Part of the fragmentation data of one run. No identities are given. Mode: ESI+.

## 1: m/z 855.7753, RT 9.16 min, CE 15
(86.0955 743) / (120.0815 727) / (129.1018 944) / (136.0747 791) / (448.8350 999) / (545.9626 524) / (654.0770 616) / (791.2977 632) / (800.4040 698) / (806.2108 859) / (815.2985 793) / (819.4363 527) / (821.3293 563) / (821.6047 619) / (831.3271 544) / (837.3011 704) / (842.2162 655) / (844.1776 806)

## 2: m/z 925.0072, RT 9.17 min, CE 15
(679.0446 539) / (680.6415 565) / (782.4571 579) / (788.0882 736) / (792.9201 699) / (807.4286 863) / (817.9529 842) / (832.5756 646) / (841.5952 522) / (843.9620 544) / (858.3279 673) / (866.2797 668) / (867.7211 667) / (893.6675 640) / (895.6591 999) / (896.1236 738) / (898.5523 760) / (901.5292 760)

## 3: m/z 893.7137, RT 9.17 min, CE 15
(120.0796 455) / (129.1019 683) / (764.0358 593) / (812.5590 999) / (813.3999 645) / (818.3329 481) / (843.7646 501) / (843.8031 458) / (864.3830 584) / (876.1959 738) / (882.8982 572) / (883.0214 489) / (884.8024 539) / (887.5664 670) / (887.9704 535) / (890.0945 877) / (891.5293 609) / (893.7032 667)

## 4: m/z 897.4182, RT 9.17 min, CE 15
(86.0969 642) / (120.0805 634) / (671.5710 891) / (707.6226 689) / (728.4142 654) / (778.3801 538) / (779.7574 621) / (784.2524 658) / (835.2350 720) / (839.2620 788) / (843.4177 474) / (844.3705 696) / (849.4504 999) / (853.0556 558) / (862.3622 573) / (890.3035 626) / (891.3063 678) / (893.2293 573)

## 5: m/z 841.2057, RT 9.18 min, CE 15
(69.0938 353) / (81.9732 410) / (128.1560 578) / (311.7573 421) / (551.9893 999) / (746.6105 386) / (769.0768 407) / (776.7844 391) / (787.1353 593) / (800.7635 597) / (808.6045 406) / (810.7631 454) / (811.6404 428) / (820.5301 396) / (827.2764 476) / (828.3942 638) / (834.5540 402) / (835.5889 362)

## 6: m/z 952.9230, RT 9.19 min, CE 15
(120.0800 348) / (129.1019 364) / (824.9880 374) / (873.2118 374) / (886.0391 345) / (893.0512 466) / (897.1450 575) / (901.9077 600) / (912.4802 500) / (919.3482 999) / (932.1251 564) / (935.5712 393) / (937.9211 502) / (942.9168 345) / (947.4644 427) / (948.1859 385) / (951.2454 728) / (951.3364 644)

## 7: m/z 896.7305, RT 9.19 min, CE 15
(744.1189 473) / (750.9701 370) / (771.4759 488) / (772.3047 370) / (779.4379 622) / (787.3550 471) / (806.8657 696) / (809.5621 567) / (827.0688 999) / (827.2836 626) / (846.0366 794) / (848.5398 494) / (856.4333 567) / (857.6785 635) / (863.6184 437) / (873.9611 419) / (893.7440 490) / (894.9514 552)

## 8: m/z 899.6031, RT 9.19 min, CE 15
(129.1020 512) / (764.2316 523) / (815.4342 368) / (822.8047 588) / (840.5049 414) / (841.2019 418) / (856.9228 368) / (864.5422 515) / (870.7357 477) / (876.9861 999) / (877.9429 387) / (891.2266 676) / (892.6141 426) / (892.7021 401) / (893.2361 363) / (894.1558 456) / (896.3605 434) / (899.5921 360)

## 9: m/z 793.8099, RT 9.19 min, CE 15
(84.0807 269) / (120.0800 452) / (129.1028 417) / (136.0748 335) / (550.0020 314) / (622.9527 277) / (665.3798 289) / (717.4295 297) / (717.9305 277) / (724.3829 419) / (733.5949 404) / (744.4023 267) / (746.6223 370) / (758.6454 267) / (785.8118 370) / (786.4825 999) / (788.0153 267) / (791.6969 289)

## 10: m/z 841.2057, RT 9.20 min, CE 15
(129.1025 725) / (136.0768 599) / (652.2275 746) / (713.3680 785) / (749.1641 615) / (768.9713 564) / (769.6758 672) / (771.7213 622) / (803.6910 702) / (822.4180 564) / (824.4930 763) / (824.9862 730) / (828.3877 592) / (828.5176 999) / (830.3105 799) / (831.1973 750) / (838.2507 576) / (839.0167 569)

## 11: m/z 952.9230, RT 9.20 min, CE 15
(734.1116 633) / (787.2097 498) / (843.8225 488) / (845.1794 954) / (850.0198 535) / (870.1505 495) / (880.2454 863) / (906.9631 528) / (919.4199 522) / (924.9587 471) / (925.0958 466) / (930.2972 549) / (932.4047 541) / (932.7878 705) / (934.9805 507) / (941.7550 999) / (943.4849 522) / (951.1232 439)

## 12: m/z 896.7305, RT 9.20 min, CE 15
(84.0801 537) / (110.0700 801) / (722.2552 593) / (786.1212 567) / (787.5084 788) / (793.5579 572) / (799.1589 681) / (799.2346 542) / (830.4037 762) / (847.3801 712) / (848.6812 651) / (856.9545 717) / (857.2589 689) / (865.5722 862) / (866.5898 788) / (881.5928 785) / (889.3516 636) / (893.9592 999)

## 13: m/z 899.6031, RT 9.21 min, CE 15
(120.0794 440) / (711.9313 612) / (722.0499 434) / (737.1467 595) / (780.1533 434) / (787.9495 561) / (788.4104 693) / (792.2198 487) / (802.7489 691) / (807.2667 655) / (832.8744 478) / (840.3616 999) / (846.7070 810) / (852.5721 485) / (868.8320 784) / (887.7255 489) / (895.0049 446) / (898.0969 442)

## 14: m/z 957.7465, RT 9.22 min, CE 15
(66.9622 976) / (825.4627 916) / (843.2046 669) / (850.4695 951) / (856.6028 739) / (864.9552 716) / (879.7452 999) / (899.1836 855) / (907.9190 826) / (920.7969 949) / (933.4778 724) / (935.4667 759) / (944.1535 762) / (944.8445 800) / (947.7823 990) / (949.9858 805) / (950.9454 795) / (954.7650 840)

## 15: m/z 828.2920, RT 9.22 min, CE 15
(120.0808 977) / (159.0927 539) / (600.7167 900) / (625.1058 781) / (630.8269 637) / (637.8997 895) / (687.1687 598) / (688.8564 622) / (732.5671 646) / (737.9465 583) / (763.5344 869) / (776.3066 569) / (788.5663 649) / (799.0225 864) / (804.4338 592) / (807.4500 592) / (810.3566 946) / (811.4966 999)

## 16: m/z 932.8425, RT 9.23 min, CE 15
(728.0175 663) / (754.1000 474) / (804.5306 375) / (833.0574 346) / (850.4650 431) / (860.1154 431) / (864.0553 377) / (865.1686 569) / (874.8266 418) / (874.8696 379) / (883.1128 367) / (904.3485 677) / (912.3920 621) / (913.8329 548) / (915.1782 408) / (916.5007 459) / (922.8511 999) / (928.6978 372)

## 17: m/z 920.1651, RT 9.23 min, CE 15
(344.9053 449) / (809.0050 612) / (847.1124 499) / (870.9287 499) / (885.6630 451) / (893.1200 999) / (896.7321 449) / (901.4377 489) / (903.2914 913) / (904.0637 504) / (907.0565 558) / (908.8049 640) / (910.1742 481) / (910.2127 458) / (910.9713 468) / (911.2858 489) / (911.5355 443) / (915.0120 541)

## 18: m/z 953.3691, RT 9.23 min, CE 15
(801.3190 861) / (812.5630 727) / (819.9439 624) / (853.2305 999) / (912.7334 983) / (915.9453 581) / (917.6127 684) / (918.0099 719) / (920.3076 612) / (940.4620 729) / (942.2591 745) / (942.6954 626) / (943.7652 932) / (948.6885 675) / (948.7502 825) / (949.8461 615) / (950.9724 778) / (951.1879 582)

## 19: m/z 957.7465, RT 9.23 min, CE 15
(285.2339 547) / (800.5649 670) / (811.8832 511) / (816.6524 511) / (833.2652 519) / (849.6288 590) / (867.3022 599) / (883.3229 727) / (904.9910 518) / (910.1495 615) / (929.3563 575) / (936.4316 542) / (939.7020 656) / (944.8880 693) / (945.1461 504) / (946.3159 786) / (949.1669 999) / (956.0718 706)

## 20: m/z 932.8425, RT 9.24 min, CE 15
(84.0807 559) / (120.0813 569) / (738.3597 901) / (754.8735 524) / (783.3860 522) / (829.7689 739) / (835.7794 594) / (857.6510 782) / (899.6625 585) / (901.0876 737) / (903.0592 999) / (906.4775 754) / (912.2909 787) / (921.3771 587) / (922.2596 778) / (927.1845 529) / (928.2805 897) / (929.3593 535)

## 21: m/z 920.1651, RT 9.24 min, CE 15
(120.0811 414) / (718.9611 574) / (782.5720 387) / (804.8437 476) / (819.3372 415) / (826.3087 384) / (835.4129 450) / (836.7480 399) / (842.3690 430) / (849.1274 664) / (857.7161 451) / (867.6207 361) / (869.8956 999) / (883.4663 565) / (888.7898 342) / (892.2956 538) / (893.9194 345) / (915.7203 511)

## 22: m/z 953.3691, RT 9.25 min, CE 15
(84.0810 589) / (226.0289 515) / (727.2898 802) / (757.8198 531) / (769.8859 557) / (824.4923 452) / (843.4540 499) / (908.4573 682) / (915.0259 440) / (915.4935 824) / (917.0364 999) / (920.8859 478) / (930.0217 458) / (935.7894 742) / (942.0879 714) / (950.3939 476) / (951.3788 478) / (953.3582 505)

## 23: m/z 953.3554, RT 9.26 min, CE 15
(119.8806 874) / (786.2281 788) / (803.7100 703) / (827.1599 619) / (845.6915 642) / (846.3766 516) / (855.5574 511) / (867.8628 885) / (876.0543 644) / (901.5164 575) / (908.2147 554) / (925.6838 559) / (936.9597 813) / (944.0277 828) / (947.8395 994) / (948.1851 842) / (950.4066 655) / (953.3542 999)

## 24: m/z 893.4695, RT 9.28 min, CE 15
(120.0800 452) / (805.8362 360) / (820.9345 523) / (831.1137 436) / (844.5019 339) / (854.0292 706) / (858.3150 740) / (859.9999 534) / (869.6594 482) / (874.8445 631) / (877.2898 410) / (879.6623 502) / (881.1111 363) / (881.3533 410) / (884.0325 999) / (886.9351 404) / (888.6608 433) / (890.8873 349)

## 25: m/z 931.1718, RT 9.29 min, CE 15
(721.8864 475) / (738.7841 483) / (804.1561 672) / (821.1594 968) / (826.6138 740) / (826.9182 841) / (834.0111 430) / (853.1002 651) / (860.9930 574) / (874.4938 713) / (879.4980 814) / (882.8386 999) / (886.8569 480) / (888.4435 591) / (897.0726 444) / (909.9589 797) / (914.1478 485) / (914.6870 613)

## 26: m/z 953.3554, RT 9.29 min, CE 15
(727.0728 581) / (814.2174 490) / (824.9968 412) / (855.5738 405) / (870.3113 423) / (873.1984 497) / (884.4755 423) / (902.6063 545) / (931.4623 588) / (934.8423 428) / (940.5895 426) / (942.0182 486) / (942.2281 505) / (942.4606 499) / (944.8057 867) / (948.7986 545) / (949.5032 438) / (953.3600 999)

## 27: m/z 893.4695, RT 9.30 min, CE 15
(86.0971 368) / (120.0797 415) / (717.4232 339) / (733.8288 630) / (761.9646 419) / (814.1779 327) / (825.4918 325) / (826.3824 402) / (866.8199 457) / (868.6873 401) / (872.5290 382) / (877.6611 327) / (879.2729 572) / (885.8128 460) / (888.7518 536) / (890.2711 370) / (891.3999 999) / (891.6526 374)

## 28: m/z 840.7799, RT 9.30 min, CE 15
(84.0814 475) / (86.0967 519) / (120.0810 521) / (672.8568 652) / (717.4229 999) / (759.0216 546) / (816.0311 640) / (818.0659 483) / (819.7797 620) / (821.2841 826) / (824.9868 406) / (825.0339 501) / (828.3599 624) / (830.0205 652) / (830.4856 419) / (831.2101 486) / (834.0808 934) / (835.5950 552)

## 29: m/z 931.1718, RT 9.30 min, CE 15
(778.3723 630) / (783.7495 803) / (785.5655 945) / (786.6561 501) / (815.3942 586) / (837.4537 999) / (838.0269 568) / (850.9193 778) / (874.3148 792) / (878.7529 606) / (881.8588 500) / (884.2512 455) / (888.0357 582) / (895.9725 570) / (897.3618 463) / (905.8593 796) / (907.4929 441) / (919.3509 425)

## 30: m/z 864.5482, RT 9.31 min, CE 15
(86.0968 670) / (129.1010 660) / (621.9440 966) / (678.9500 860) / (689.9609 568) / (730.2949 701) / (740.1445 999) / (770.7070 747) / (777.5245 594) / (779.8327 833) / (821.2219 913) / (823.9111 654) / (850.9736 654) / (851.9189 727) / (854.4817 667) / (858.6259 770) / (859.5664 697) / (860.2528 929)

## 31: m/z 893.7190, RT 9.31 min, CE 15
(765.3653 361) / (783.4865 387) / (790.9325 358) / (810.1330 999) / (816.4395 555) / (829.1219 441) / (834.2380 554) / (838.1055 663) / (844.7333 373) / (871.1105 363) / (879.2032 538) / (882.3024 564) / (883.0793 516) / (883.6962 458) / (888.8892 477) / (890.7597 495) / (891.2527 354) / (891.6019 595)

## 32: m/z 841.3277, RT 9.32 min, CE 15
(84.0814 742) / (120.0807 692) / (136.0757 650) / (699.0624 670) / (729.6166 779) / (761.1869 607) / (768.3902 636) / (782.1629 639) / (798.2599 786) / (801.8032 605) / (804.4199 885) / (811.2905 999) / (820.6202 704) / (827.7385 745) / (828.4399 812) / (831.4984 879) / (834.6483 721) / (837.1436 928)

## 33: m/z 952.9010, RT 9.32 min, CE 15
(143.9533 483) / (679.6458 326) / (814.5333 419) / (837.2051 370) / (867.4337 330) / (898.5985 289) / (908.6902 296) / (918.5073 360) / (932.8435 344) / (935.4070 874) / (937.1342 323) / (938.2051 350) / (938.7206 397) / (940.8068 474) / (941.7444 631) / (942.5291 542) / (947.8970 999) / (949.8539 855)

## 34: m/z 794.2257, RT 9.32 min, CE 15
(84.0449 452) / (84.0812 606) / (120.0792 575) / (129.1011 670) / (331.7739 502) / (550.3322 435) / (568.2205 616) / (598.2112 412) / (617.9177 490) / (684.8229 788) / (702.8304 447) / (709.1118 419) / (747.6390 542) / (756.0359 426) / (767.3798 746) / (780.6786 452) / (789.8812 530) / (790.1788 999)

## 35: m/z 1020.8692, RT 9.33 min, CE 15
(92.0566 498) / (816.5659 555) / (822.9134 586) / (875.0579 616) / (906.6833 572) / (915.4690 704) / (919.9217 459) / (944.5520 452) / (964.0133 476) / (973.6619 519) / (1002.8669 447) / (1010.7937 999) / (1011.3147 564) / (1013.3837 711) / (1017.1785 502) / (1017.6917 492) / (1018.6314 730) / (1019.3196 826)

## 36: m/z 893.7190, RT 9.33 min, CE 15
(84.0806 355) / (120.0796 405) / (129.1024 504) / (762.5219 376) / (786.3815 434) / (800.4045 493) / (825.4564 446) / (828.7690 460) / (833.7894 389) / (848.6854 403) / (879.0184 356) / (881.1473 464) / (882.0310 324) / (882.0930 349) / (882.7113 405) / (886.8650 424) / (890.7493 999) / (891.7090 318)

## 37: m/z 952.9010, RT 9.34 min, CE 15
(717.4257 413) / (805.6148 460) / (851.9557 999) / (890.0962 560) / (910.5704 439) / (912.3767 485) / (912.7014 479) / (912.7607 581) / (915.8169 793) / (932.9568 748) / (938.1050 537) / (941.9027 815) / (942.3501 411) / (942.9879 416) / (944.9964 909) / (947.0455 453) / (950.4895 408) / (950.7686 479)

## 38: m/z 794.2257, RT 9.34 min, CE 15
(84.0805 498) / (86.0958 489) / (87.0555 416) / (120.0800 837) / (129.1010 961) / (305.7546 816) / (575.3693 426) / (631.4070 498) / (636.6019 999) / (649.9636 456) / (706.3381 429) / (739.7831 450) / (767.3147 440) / (768.4146 631) / (772.8723 739) / (773.7426 480) / (779.8362 567) / (781.5840 631)

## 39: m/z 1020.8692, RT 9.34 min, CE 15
(129.1019 347) / (877.9257 403) / (905.0110 385) / (916.9764 747) / (943.5207 423) / (947.1166 310) / (954.0504 665) / (962.3627 341) / (966.1454 399) / (975.6968 999) / (998.0811 474) / (1003.5107 330) / (1012.5090 330) / (1012.7358 878) / (1015.2719 385) / (1016.2628 370) / (1017.4081 298) / (1019.2650 341)

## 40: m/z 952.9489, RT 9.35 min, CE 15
(791.4486 548) / (868.6488 518) / (879.8561 999) / (885.2099 473) / (889.0244 510) / (890.9575 519) / (893.1215 554) / (895.1290 519) / (897.5292 545) / (902.3793 542) / (907.4818 439) / (910.6896 445) / (933.9253 749) / (933.9652 514) / (934.0948 483) / (942.3473 572) / (947.3933 500) / (948.7786 506)

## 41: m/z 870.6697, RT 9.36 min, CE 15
(111.1440 795) / (120.0801 500) / (740.4877 999) / (751.8271 476) / (767.5321 655) / (771.4907 576) / (792.2414 926) / (802.8425 725) / (824.4167 514) / (827.2540 512) / (834.9615 634) / (835.6204 480) / (859.4429 641) / (864.6380 602) / (864.7818 893) / (866.6697 530) / (868.2027 641) / (868.4619 869)

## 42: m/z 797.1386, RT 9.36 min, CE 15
(84.0829 394) / (110.0711 384) / (120.0815 401) / (129.1013 564) / (130.0600 379) / (342.9064 412) / (518.7431 467) / (661.1705 645) / (724.3813 456) / (735.0876 999) / (741.4392 687) / (746.9868 450) / (748.0605 484) / (758.1388 611) / (762.4537 508) / (768.3874 460) / (772.5688 391) / (788.4601 463)

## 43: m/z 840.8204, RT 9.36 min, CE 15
(70.0657 466) / (84.0807 824) / (86.0970 424) / (101.0716 453) / (120.0811 606) / (129.1009 537) / (594.8242 433) / (670.1708 646) / (679.2379 391) / (698.8779 433) / (717.4348 748) / (732.6814 707) / (747.6786 518) / (804.3292 999) / (809.0828 880) / (815.6168 673) / (822.1110 475) / (833.7579 437)

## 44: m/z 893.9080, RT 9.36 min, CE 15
(86.0959 620) / (717.4258 755) / (783.0575 488) / (809.3829 497) / (819.4446 698) / (824.4987 496) / (837.6434 739) / (840.1622 865) / (860.4503 496) / (862.4531 814) / (868.7029 783) / (870.9432 999) / (879.2193 612) / (879.7364 659) / (886.1553 776) / (888.9579 496) / (890.3813 545) / (893.9028 537)

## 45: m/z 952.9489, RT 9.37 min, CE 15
(84.0814 700) / (775.9337 754) / (777.6984 726) / (830.3083 957) / (840.9992 816) / (845.2197 999) / (873.0403 711) / (878.3641 994) / (882.5727 699) / (882.6093 954) / (914.6859 843) / (930.5692 845) / (945.4946 719) / (945.6840 781) / (946.9905 746) / (947.8242 892) / (948.2064 783) / (950.5622 716)

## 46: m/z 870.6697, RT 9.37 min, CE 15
(129.1020 356) / (696.1307 344) / (700.2021 379) / (704.7377 568) / (706.3693 303) / (732.9399 392) / (747.8882 358) / (784.8727 518) / (792.8202 344) / (804.5134 999) / (816.0385 447) / (816.5040 288) / (824.0450 319) / (833.1471 586) / (839.4397 293) / (849.7523 341) / (853.7747 406) / (868.5649 326)

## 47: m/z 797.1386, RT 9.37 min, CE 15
(86.0959 962) / (101.0723 418) / (245.1334 465) / (599.3637 447) / (636.5173 649) / (643.8413 556) / (666.6943 620) / (669.3313 455) / (681.9896 426) / (722.5541 501) / (737.7698 538) / (746.7183 999) / (748.9055 544) / (756.7751 617) / (763.8438 415) / (773.2277 451) / (777.8353 617) / (781.0249 639)

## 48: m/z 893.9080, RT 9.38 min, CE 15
(129.1031 520) / (673.3672 429) / (693.8890 444) / (699.7175 626) / (716.1234 442) / (797.7472 697) / (809.0859 440) / (822.7838 729) / (830.6329 430) / (871.0656 683) / (872.2082 598) / (874.6435 999) / (884.0734 626) / (884.8309 442) / (885.3671 450) / (889.6107 494) / (890.9755 722) / (891.6848 472)

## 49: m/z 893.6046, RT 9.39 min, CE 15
(88.8633 661) / (353.4197 922) / (760.5225 942) / (762.1447 580) / (818.6039 763) / (819.4909 641) / (823.4964 860) / (833.5458 949) / (834.9391 607) / (839.8493 999) / (841.4802 637) / (848.8118 581) / (855.9102 690) / (857.6105 617) / (862.3264 639) / (870.1437 804) / (877.7803 900) / (879.8981 815)

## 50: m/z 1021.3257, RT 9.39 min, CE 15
(313.7411 367) / (824.9930 284) / (840.1799 466) / (929.0734 328) / (944.9921 429) / (949.0369 403) / (957.5464 874) / (958.7803 323) / (959.7565 352) / (960.0238 404) / (986.5788 458) / (999.3188 360) / (1002.0798 384) / (1003.1717 362) / (1004.9088 270) / (1007.1493 267) / (1011.5508 999) / (1018.5316 295)

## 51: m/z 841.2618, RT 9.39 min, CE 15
(84.0801 941) / (86.0967 759) / (120.0815 716) / (129.1010 724) / (136.0758 573) / (686.2114 782) / (696.4547 618) / (717.9293 626) / (769.2882 683) / (808.2535 999) / (813.5106 809) / (820.4824 637) / (823.6415 605) / (829.3287 725) / (831.1882 623) / (831.3121 605) / (831.7254 673) / (839.3141 897)

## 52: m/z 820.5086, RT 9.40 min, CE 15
(120.0833 474) / (560.8713 561) / (680.8638 750) / (685.1562 785) / (716.2314 510) / (718.2963 454) / (725.6296 589) / (742.0013 781) / (744.9990 454) / (751.3059 466) / (751.3778 463) / (776.4097 715) / (783.6477 618) / (794.5144 646) / (799.1249 999) / (806.2272 684) / (808.3715 876) / (809.2381 545)

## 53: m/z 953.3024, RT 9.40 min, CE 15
(129.1031 263) / (766.6523 235) / (772.4586 249) / (811.1621 307) / (844.6250 282) / (857.8986 567) / (861.9167 259) / (867.7989 387) / (871.2731 425) / (878.5452 248) / (916.8616 234) / (929.6879 234) / (941.8929 276) / (944.9368 999) / (947.9448 354) / (950.7637 279) / (950.8757 302) / (951.0123 279)

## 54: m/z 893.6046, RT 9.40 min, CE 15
(86.0968 579) / (120.0817 999) / (129.1024 609) / (136.0766 439) / (619.6378 529) / (717.0902 418) / (728.8788 545) / (792.4075 421) / (800.6223 421) / (803.4955 423) / (809.6565 421) / (816.0435 547) / (819.8503 571) / (869.8388 673) / (874.9307 695) / (882.0164 597) / (891.2361 439) / (891.4125 454)

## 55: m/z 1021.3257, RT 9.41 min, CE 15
(740.5128 536) / (750.9845 929) / (858.7313 539) / (895.6199 866) / (899.3446 669) / (943.2059 579) / (962.6087 870) / (976.5471 999) / (992.4019 859) / (1004.5498 557) / (1004.6749 638) / (1005.2841 606) / (1009.9362 809) / (1016.7905 667) / (1018.0822 527) / (1018.4794 555) / (1018.8729 909) / (1021.3332 498)

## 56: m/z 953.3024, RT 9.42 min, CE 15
(673.3917 917) / (717.4301 497) / (721.6544 587) / (806.9595 935) / (874.7751 667) / (905.0248 999) / (907.3501 541) / (909.5009 536) / (923.5674 820) / (932.6946 458) / (932.7705 940) / (935.1816 768) / (942.7692 736) / (948.1044 752) / (949.4976 633) / (951.0967 499) / (951.3506 541) / (951.7357 476)

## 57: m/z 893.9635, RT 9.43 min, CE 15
(82.0368 629) / (786.0599 779) / (799.1310 562) / (808.3944 527) / (815.5753 584) / (818.8918 511) / (823.4760 579) / (826.9451 637) / (833.1209 742) / (849.3423 717) / (851.8462 846) / (854.2794 537) / (855.2847 651) / (861.9247 999) / (870.5049 844) / (876.5092 577) / (879.8397 694) / (891.6896 793)

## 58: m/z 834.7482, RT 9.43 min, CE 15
(120.0805 463) / (129.1032 726) / (469.6611 436) / (623.3279 999) / (650.1908 397) / (664.7397 370) / (686.8070 623) / (751.0859 509) / (752.1914 551) / (757.7738 415) / (765.5530 572) / (779.2319 355) / (789.8411 400) / (802.6058 903) / (804.5754 475) / (819.8378 364) / (821.2918 409) / (832.2816 527)

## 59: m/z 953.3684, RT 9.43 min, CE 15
(117.0835 698) / (717.4303 397) / (734.0502 719) / (777.2477 388) / (822.8157 479) / (852.6503 545) / (863.8755 345) / (880.7326 377) / (898.1504 387) / (905.1869 381) / (922.3994 361) / (926.8918 588) / (928.4543 453) / (940.2301 999) / (940.5225 361) / (940.6760 461) / (951.7167 473) / (953.3734 863)

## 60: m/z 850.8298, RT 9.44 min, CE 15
(120.0823 270) / (129.1032 340) / (657.8544 283) / (763.9744 331) / (767.6224 407) / (778.2602 323) / (793.8470 300) / (807.1646 706) / (817.5287 629) / (821.4724 305) / (829.5135 352) / (829.6483 312) / (830.2991 273) / (832.8429 359) / (832.9729 999) / (843.7967 334) / (847.9161 277) / (849.2339 277)

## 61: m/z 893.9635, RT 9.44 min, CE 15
(84.0815 649) / (129.1025 528) / (721.0818 497) / (731.4481 878) / (780.4296 728) / (803.0986 999) / (804.5689 460) / (813.9006 493) / (821.6607 525) / (836.1000 761) / (842.6516 491) / (849.1583 596) / (874.3837 522) / (880.6586 544) / (882.7481 508) / (887.7615 855) / (888.7109 573) / (891.7975 629)

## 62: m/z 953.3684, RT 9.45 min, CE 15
(811.0503 302) / (821.4205 335) / (824.4968 260) / (824.6008 303) / (845.8255 293) / (874.1714 333) / (886.2062 293) / (908.1959 560) / (915.3434 603) / (920.0639 266) / (927.6239 367) / (936.6708 292) / (938.9485 285) / (939.4647 999) / (948.1323 299) / (950.2875 304) / (953.3610 375) / (953.3775 317)

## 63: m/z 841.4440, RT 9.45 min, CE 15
(84.0807 505) / (86.0966 388) / (629.3328 444) / (664.9708 479) / (756.3976 517) / (783.7081 473) / (789.1505 484) / (790.0233 561) / (805.7646 482) / (810.8539 457) / (816.7263 383) / (821.1403 533) / (821.2391 999) / (825.2274 599) / (826.1401 618) / (831.1912 542) / (834.0655 460) / (836.9976 519)

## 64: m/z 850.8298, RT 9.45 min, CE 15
(136.0764 428) / (644.1363 645) / (656.5912 598) / (680.5628 383) / (736.7794 397) / (752.5132 383) / (754.2025 437) / (755.3342 690) / (758.3014 647) / (759.7862 484) / (761.2053 491) / (768.3326 548) / (787.1577 638) / (822.6561 999) / (837.4233 378) / (844.6722 366) / (846.8822 562) / (849.2388 690)

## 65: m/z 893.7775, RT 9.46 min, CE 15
(60.0848 578) / (124.9470 699) / (752.9547 626) / (776.5557 492) / (788.3307 469) / (810.6525 757) / (814.6612 593) / (814.9689 554) / (844.7590 478) / (850.9885 695) / (851.9302 486) / (860.9156 696) / (861.0591 999) / (862.4503 514) / (874.8181 622) / (883.0534 502) / (884.2245 436) / (886.4276 881)

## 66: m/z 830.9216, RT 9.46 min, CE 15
(84.0440 397) / (84.0794 657) / (129.1019 703) / (170.8653 441) / (691.3796 356) / (739.4880 345) / (747.7994 999) / (748.5505 607) / (768.6044 649) / (770.6531 517) / (775.1827 675) / (776.5172 503) / (780.3306 358) / (780.4451 872) / (797.2778 991) / (813.4171 669) / (823.0908 493) / (828.1947 483)

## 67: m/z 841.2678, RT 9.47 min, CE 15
(84.0803 482) / (110.0707 434) / (699.0551 498) / (699.3879 422) / (714.8619 614) / (717.9301 468) / (730.8356 515) / (747.1177 886) / (751.3658 426) / (764.8697 405) / (781.0268 496) / (798.7000 397) / (815.3257 513) / (826.1453 397) / (833.1050 643) / (833.3500 999) / (837.6906 691) / (839.5544 409)

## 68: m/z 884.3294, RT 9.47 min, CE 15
(86.0961 277) / (120.0804 466) / (175.9057 258) / (701.1288 375) / (735.8224 475) / (773.0862 294) / (786.4711 259) / (798.0374 371) / (803.4933 329) / (810.3113 557) / (817.6536 264) / (820.9626 247) / (840.5779 373) / (847.4160 413) / (860.7310 726) / (865.6047 999) / (870.3113 232) / (879.3648 241)

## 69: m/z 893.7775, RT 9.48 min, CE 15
(120.0807 414) / (129.1015 595) / (617.4026 467) / (714.0439 607) / (736.7521 407) / (796.1957 556) / (818.0315 999) / (839.9095 407) / (869.6756 426) / (869.7321 484) / (871.4660 467) / (875.0260 455) / (877.7425 605) / (880.8466 391) / (883.0223 465) / (884.9366 496) / (886.7899 442) / (888.0549 391)

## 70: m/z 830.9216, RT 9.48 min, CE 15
(86.0964 654) / (110.0702 515) / (120.0813 585) / (129.1014 999) / (136.0763 522) / (622.1326 432) / (682.4767 669) / (688.9193 559) / (748.0566 642) / (769.1278 413) / (783.7133 470) / (790.2117 485) / (796.0788 601) / (806.1068 440) / (825.0652 466) / (826.1518 421) / (827.0312 826) / (829.0735 575)

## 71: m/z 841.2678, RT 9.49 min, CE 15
(86.0965 398) / (120.0801 506) / (129.1019 470) / (739.0573 527) / (751.9621 487) / (760.4783 624) / (787.5164 423) / (788.6235 389) / (803.5834 438) / (815.1194 573) / (824.9913 385) / (825.5486 999) / (826.8494 436) / (828.8217 480) / (831.2227 590) / (838.1349 783) / (838.9931 605) / (839.2170 931)

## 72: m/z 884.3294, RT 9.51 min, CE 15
(110.0705 562) / (120.0811 542) / (634.4907 468) / (664.5768 485) / (690.6588 420) / (701.0247 525) / (726.3696 712) / (789.9172 411) / (804.0468 593) / (813.6039 417) / (814.9101 585) / (822.5513 630) / (853.9623 659) / (857.1628 440) / (865.8334 576) / (872.8281 999) / (878.9855 457) / (881.0724 798)

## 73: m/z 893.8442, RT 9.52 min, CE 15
(59.9494 425) / (68.0436 517) / (764.9598 453) / (798.9640 476) / (802.9205 888) / (831.1911 839) / (837.5880 501) / (846.3712 443) / (854.2250 787) / (856.9028 572) / (866.1389 622) / (866.5048 549) / (866.6402 458) / (867.4072 699) / (873.8240 839) / (873.9003 577) / (885.6422 999) / (892.1893 539)

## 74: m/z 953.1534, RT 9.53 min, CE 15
(796.5565 516) / (821.5640 719) / (826.8597 726) / (834.6037 500) / (840.4923 495) / (855.8781 951) / (868.4296 999) / (870.9269 550) / (881.6863 641) / (918.5087 478) / (935.9537 555) / (938.9648 595) / (940.6954 617) / (943.6821 506) / (944.6428 843) / (949.1553 529) / (950.6979 509) / (951.6431 671)

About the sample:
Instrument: Waters SYNAPT G2-S
